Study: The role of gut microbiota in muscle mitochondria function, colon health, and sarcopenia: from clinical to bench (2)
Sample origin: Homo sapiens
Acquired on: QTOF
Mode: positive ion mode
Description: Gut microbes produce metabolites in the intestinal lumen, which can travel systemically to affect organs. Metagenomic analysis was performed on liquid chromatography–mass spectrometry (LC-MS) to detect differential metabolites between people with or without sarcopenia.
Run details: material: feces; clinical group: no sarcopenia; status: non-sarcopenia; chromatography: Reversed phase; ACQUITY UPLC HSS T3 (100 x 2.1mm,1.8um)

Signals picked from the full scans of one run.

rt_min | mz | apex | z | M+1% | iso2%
10.95 | 151.096 | 2.7e2 | - | - | -
10.95 | 441.372 | 3.5e2 | - | - | -
10.95 | 295.226 | 3.3e2 | - | - | -
10.95 | 663.455 | 3.3e2 | - | - | -
10.96 | 311.258 | 5.8e2 | - | - | -
10.96 | 542.384 | 3.8e2 | - | - | -
10.98 | 637.304 | 1.2e3 | 1 | 30 | -
10.98 | 659.286 | 7.4e2 | 1 | 46 | -
10.98 | 429.334 | 4.6e2 | - | - | -
10.98 | 457.348 | 3.4e2 | - | - | -
10.98 | 600.467 | 3.2e2 | - | - | -
10.98 | 575.466 | 3.1e2 | - | - | -
11.00 | 425.341 | 2.5e2 | - | - | -
11.00 | 636.422 | 4.7e2 | - | - | -
11.01 | 614.442 | 4.9e2 | - | - | -
11.01 | 454.389 | 3.4e2 | - | - | -
11.02 | 413.340 | 4.2e2 | - | - | -
11.02 | 535.395 | 3.1e2 | - | - | -
11.03 | 394.331 | 4.9e2 | - | - | -
11.03 | 722.460 | 4.7e2 | - | - | -
11.04 | 435.289 | 7.7e2 | - | - | -
11.04 | 597.414 | 7.3e2 | 1 | 59 | -
11.04 | 674.461 | 5.2e2 | - | - | -
11.05 | 616.410 | 5.1e2 | 1 | 64 | -
11.05 | 701.401 | 4.0e2 | - | - | -
11.05 | 479.312 | 3.2e2 | - | - | -
11.06 | 469.328 | 3.9e2 | - | - | -
11.06 | 583.291 | 3.9e2 | - | - | -
11.07 | 499.339 | 9.6e2 | - | - | -
11.08 | 565.278 | 1.3e3 | 1 | 42 | -
11.09 | 818.581 | 5.1e2 | - | - | -
11.09 | 571.459 | 2.7e2 | - | - | -
11.10 | 513.320 | 1.0e3 | 1 | 30 | -
11.10 | 535.302 | 7.9e2 | - | - | -
11.10 | 561.410 | 3.7e2 | - | - | -
11.10 | 432.359 | 3.7e2 | - | - | -
11.10 | 500.342 | 3.5e2 | - | - | -
11.11 | 774.555 | 9.8e2 | 1 | 41 | -
11.11 | 349.274 | 4.4e2 | - | - | -
11.12 | 347.315 | 9.5e2 | - | - | -
11.12 | 364.342 | 4.3e2 | - | - | -
11.12 | 363.290 | 4.1e2 | - | - | -
11.13 | 628.498 | 1.1e3 | - | - | -
11.13 | 790.245 | 5.7e2 | 1 | 69 | -
11.13 | 716.550 | 4.7e2 | - | - | -
11.13 | 722.463 | 3.9e2 | - | - | -
11.13 | 735.484 | 3.7e2 | - | - | -
11.13 | 399.308 | 3.3e2 | - | - | -
11.13 | 424.363 | 3.0e2 | - | - | -
11.13 | 527.435 | 2.8e2 | - | - | -
11.14 | 589.429 | 3.5e2 | - | - | -
11.15 | 181.123 | 8.9e2 | - | - | -
11.15 | 441.299 | 3.9e2 | - | - | -
11.15 | 691.459 | 3.9e2 | - | - | -
11.15 | 87.044 | 3.9e2 | - | - | -
11.15 | 602.425 | 3.0e2 | - | - | -
11.15 | 647.433 | 5.2e2 | - | - | -
11.16 | 541.449 | 6.6e2 | - | - | -
11.16 | 270.280 | 3.6e2 | - | - | -
11.17 | 672.524 | 6.7e2 | - | - | -
11.17 | 629.501 | 3.6e2 | - | - | -
11.18 | 598.451 | 1.2e3 | 1 | 37 | -
11.19 | 585.475 | 5.7e2 | - | - | -
11.20 | 554.425 | 3.3e2 | - | - | -
11.20 | 804.600 | 3.2e2 | - | - | -
11.21 | 391.342 | 3.5e2 | - | - | -
11.22 | 497.424 | 5.8e2 | - | - | -
11.23 | 553.279 | 1.2e3 | 1 | 28 | -
11.23 | 552.272 | 1.1e3 | - | - | -
11.23 | 569.274 | 6.3e2 | - | - | -
11.23 | 443.387 | 2.9e2 | - | - | -
11.24 | 535.270 | 1.2e3 | - | - | -
11.24 | 483.381 | 4.6e2 | - | - | -
11.24 | 364.342 | 4.5e2 | - | - | -
11.24 | 760.575 | 4.1e2 | - | - | -
11.25 | 239.149 | 3.6e2 | - | - | -
11.25 | 348.326 | 4.7e2 | - | - | -
11.25 | 195.123 | 3.7e2 | - | - | -
11.25 | 584.261 | 2.9e2 | - | - | -
11.26 | 408.368 | 1.3e3 | - | - | -
11.26 | 545.401 | 5.3e2 | - | - | -
11.26 | 716.550 | 5.2e2 | - | - | -
11.26 | 435.289 | 3.5e2 | - | - | -
11.27 | 599.408 | 1.1e3 | - | - | -
11.27 | 501.375 | 7.8e2 | - | - | -
11.27 | 791.245 | 3.4e2 | - | - | -
11.27 | 615.403 | 3.3e2 | - | - | -
11.28 | 616.409 | 4.0e2 | - | - | -
11.29 | 89.060 | 3.1e2 | - | - | -
11.29 | 107.967 | 2.8e2 | - | - | -
11.30 | 453.398 | 4.9e2 | - | - | -
11.30 | 409.372 | 3.4e2 | - | - | -
11.31 | 413.324 | 9.6e2 | - | - | -
11.31 | 441.300 | 4.3e2 | - | - | -
11.31 | 458.353 | 3.7e2 | - | - | -
11.33 | 569.477 | 8.9e2 | - | - | -
11.33 | 470.331 | 4.1e2 | - | - | -
11.34 | 591.458 | 1.1e3 | 1 | 45 | -
11.34 | 87.044 | 4.6e2 | - | - | -
11.34 | 158.964 | 3.5e2 | - | - | -
